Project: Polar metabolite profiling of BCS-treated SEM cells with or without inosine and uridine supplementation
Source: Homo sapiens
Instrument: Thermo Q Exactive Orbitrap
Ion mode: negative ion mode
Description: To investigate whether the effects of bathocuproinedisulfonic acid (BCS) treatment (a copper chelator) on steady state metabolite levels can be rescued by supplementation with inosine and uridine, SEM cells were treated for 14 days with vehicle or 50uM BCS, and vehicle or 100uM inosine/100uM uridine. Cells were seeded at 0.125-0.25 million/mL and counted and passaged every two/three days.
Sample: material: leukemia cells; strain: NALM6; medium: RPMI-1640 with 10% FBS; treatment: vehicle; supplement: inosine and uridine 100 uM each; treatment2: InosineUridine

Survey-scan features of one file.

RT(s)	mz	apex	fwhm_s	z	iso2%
228	262.988	3.8e6	32	-	-
228	201.022	3.5e6	63	-	-
228	175.983	2.8e6	44	-	-
229	351.979	2.4e7	100	1	12
229	205.987	2.1e7	100	-	-
229	228.979	5.8e6	94	-	-
229	152.985	3.6e6	43	-	-
229	235.978	2.6e6	67	-	-
229	110.994	2.0e6	7	-	-
230	88.106	2.6e6	22	-	-
231	227.005	2.0e7	100	-	-
231	274.980	9.9e6	91	-	-
231	204.979	7.6e6	85	-	-
231	301.011	6.5e6	86	-	-
231	256.974	6.0e6	89	-	-
231	260.969	2.8e6	68	-	-
231	154.996	2.6e6	74	-	-
232	257.981	3.1e9	102	1	9
232	229.987	2.7e8	101	-	-
232	110.992	5.6e7	17	-	-
232	232.974	2.6e7	100	-	-
232	242.982	1.8e7	100	-	-
232	230.982	9.3e6	85	-	-
232	216.979	8.9e6	101	-	-
232	201.002	5.3e6	97	-	-
232	175.011	5.3e6	69	-	-
232	424.000	2.8e6	10	-	-
232	212.018	2.6e6	46	-	-
232	178.988	1.9e6	37	-	-
233	203.995	8.7e6	101	-	-
233	395.175	4.3e6	54	-	-
233	202.014	2.1e6	10	-	-
234	138.993	3.2e6	11	-	-
236	350.975	1.6e8	102	-	-
236	217.987	1.1e7	95	-	-
236	257.936	1.9e6	23	-	-
237	154.997	3.3e6	62	-	-
237	188.985	2.8e6	55	-	-
237	307.000	2.2e6	10	-	-
238	231.990	2.8e7	102	-	-
238	198.991	1.3e7	98	-	-
238	245.982	1.0e7	100	-	-
238	201.993	5.7e6	67	-	-
239	169.993	1.4e8	103	-	-
239	138.021	2.9e7	67	-	-
239	87.885	2.3e7	17	-	-
239	155.001	2.0e7	93	-	-
239	138.990	6.3e6	8	-	-
239	395.007	5.0e6	37	-	-
239	155.977	2.5e6	26	-	-
240	273.976	6.4e7	101	-	-
240	140.983	2.2e7	69	-	-
240	243.985	3.0e6	38	-	-
240	229.999	2.4e6	16	-	-
241	308.990	8.9e6	83	-	-
242	110.992	5.2e7	5	-	-
242	87.884	7.6e6	22	-	-
242	106.997	6.0e6	5	-	-
242	258.008	4.6e6	10	-	-
242	197.481	4.4e6	36	-	-
242	395.995	3.1e6	30	-	-
242	200.014	3.1e6	44	-	-
244	277.995	5.2e6	32	-	-
245	259.984	3.1e8	102	1	-
245	197.987	1.5e8	106	-	-
245	275.979	6.2e7	102	-	-
245	213.992	2.0e7	98	-	-
245	257.970	1.9e7	87	-	-
245	155.994	1.5e7	71	-	-
245	226.009	5.3e6	55	-	-
245	206.991	3.0e6	87	-	-
245	152.986	2.9e6	30	-	-
245	138.981	2.7e6	8	-	-
246	106.997	5.6e6	8	-	-
246	212.018	2.5e6	43	-	-
246	151.995	2.1e6	15	-	-
247	87.997	7.6e6	51	-	-
247	88.106	3.2e6	51	-	-
247	234.970	3.1e6	56	-	-
247	207.983	2.6e6	47	-	-
248	394.943	2.3e7	70	-	-
248	153.990	2.4e6	12	-	-
249	277.975	7.2e6	93	-	-
249	215.995	6.8e6	99	-	-
249	214.996	2.8e6	69	-	-
249	108.004	1.8e6	34	-	-
251	303.974	4.9e7	103	-	-
251	261.980	2.6e7	101	-	-
251	231.983	2.5e7	102	-	-
251	151.982	8.8e6	8	-	-
251	200.984	1.8e6	25	-	-
252	110.992	5.5e7	18	-	-
252	257.995	2.6e7	100	-	-
252	200.018	2.5e7	100	-	-
252	162.003	5.8e6	89	-	-
252	795.939	4.5e6	59	-	-
252	138.993	4.3e6	21	-	-
252	205.975	3.2e6	22	-	-
252	164.019	2.7e6	71	-	-
253	198.015	2.3e6	7	-	-
254	233.982	2.0e7	97	1	-
254	352.971	1.7e7	93	-	-
255	139.991	2.9e7	25	-	-
255	215.988	2.3e6	35	-	-
255	307.000	2.1e6	12	-	-
256	307.989	7.2e7	95	-	-
256	174.985	2.6e7	57	-	-
256	175.983	2.5e6	13	-	-
257	305.970	5.2e6	92	-	-
257	214.987	3.9e6	86	-	-
257	394.747	3.6e6	15	-	-
257	189.993	3.2e6	75	-	-
257	258.028	2.7e6	10	-	-
259	196.980	2.9e7	102	-	-
259	228.013	1.5e7	100	1	-
259	258.000	8.6e6	99	-	-
259	304.978	8.5e6	97	-	-
259	257.871	7.7e6	41	-	-
259	394.755	6.5e6	39	-	-
259	258.096	5.6e6	10	-	-
260	258.092	7.9e6	39	1	-
260	258.007	3.1e6	5	-	-
260	140.992	2.1e6	41	-	-
260	241.974	2.1e6	37	-	-
261	138.021	1.9e7	5	-	-
261	258.089	6.7e6	76	-	-
261	278.983	3.6e6	61	-	-
261	153.990	2.6e6	13	-	-
262	153.994	1.3e7	15	-	-
262	185.970	5.3e6	101	-	-
262	277.990	2.9e6	16	-	-
262	176.985	2.5e6	30	-	-
263	174.003	3.3e6	20	-	-
263	88.108	2.7e6	36	-	-
264	172.024	1.1e7	94	-	-
264	124.995	1.1e7	106	-	-
264	171.016	6.0e6	82	-	-
264	106.997	5.6e6	26	-	-
264	175.487	4.6e6	10	-	-
264	82.996	3.3e6	24	-	-
264	202.014	2.0e6	9	-	-
265	177.980	5.0e6	29	-	-
265	138.982	2.7e6	16	-	-
265	141.986	2.0e6	26	-	-
267	87.885	3.0e7	22	-	-
268	123.996	4.5e6	92	-	-
268	173.007	2.7e6	64	-	-
269	138.987	4.3e8	102	1	-
269	152.990	2.3e8	107	1	5
269	276.988	2.8e7	84	-	-
269	139.987	4.2e6	83	-	-
269	153.990	2.4e6	10	-	-
270	230.990	3.4e7	100	-	-
270	394.986	1.3e7	94	-	-
270	94.996	5.8e6	37	-	-
270	175.983	2.1e6	18	-	-
271	198.003	3.6e6	86	-	-
271	202.988	3.2e6	55	-	-
271	164.990	3.1e6	22	-	-
271	138.969	2.2e6	21	-	-
271	98.993	2.2e6	16	-	-
272	308.981	5.5e7	95	1	-
272	394.762	5.0e6	52	-	-
272	257.875	4.9e6	34	-	-
272	232.993	4.1e6	76	-	-
274	394.965	2.9e9	101	1	-
274	306.985	5.7e8	99	-	-
274	124.000	7.7e6	91	-	-
274	94.996	5.1e6	15	-	-
274	395.169	4.4e6	13	-	-
274	261.974	4.4e6	32	-	-
275	110.992	5.3e7	21	1	-
275	397.963	4.2e7	94	-	-
275	260.992	3.4e7	91	-	-
275	151.982	1.0e7	35	-	-
275	275.972	6.6e6	95	-	-
275	134.008	4.9e6	28	-	-
275	168.046	3.3e6	33	-	-
275	121.000	2.2e6	11	-	-
275	170.993	1.9e6	24	-	-
276	306.971	4.1e6	10	-	-
276	394.915	3.4e6	13	-	-
276	108.004	2.3e6	23	-	-
277	87.997	1.0e7	34	-	-
277	394.999	8.0e6	99	-	-
277	398.956	5.9e6	72	-	-
277	138.993	3.5e6	18	-	-
277	184.023	2.7e6	24	-	-
278	790.941	7.0e8	63	1	24
278	87.885	3.3e7	14	-	-
278	88.107	4.4e6	38	-	-
278	261.990	3.3e6	10	-	-
279	153.998	2.9e8	97	-	-
279	396.960	2.5e8	95	-	-
279	155.994	1.6e7	15	-	-
279	321.985	5.7e6	31	-	-
279	395.007	5.1e6	41	-	-
279	395.015	3.2e6	18	-	-
279	152.985	2.8e6	12	-	-
279	88.218	1.8e6	7	-	-
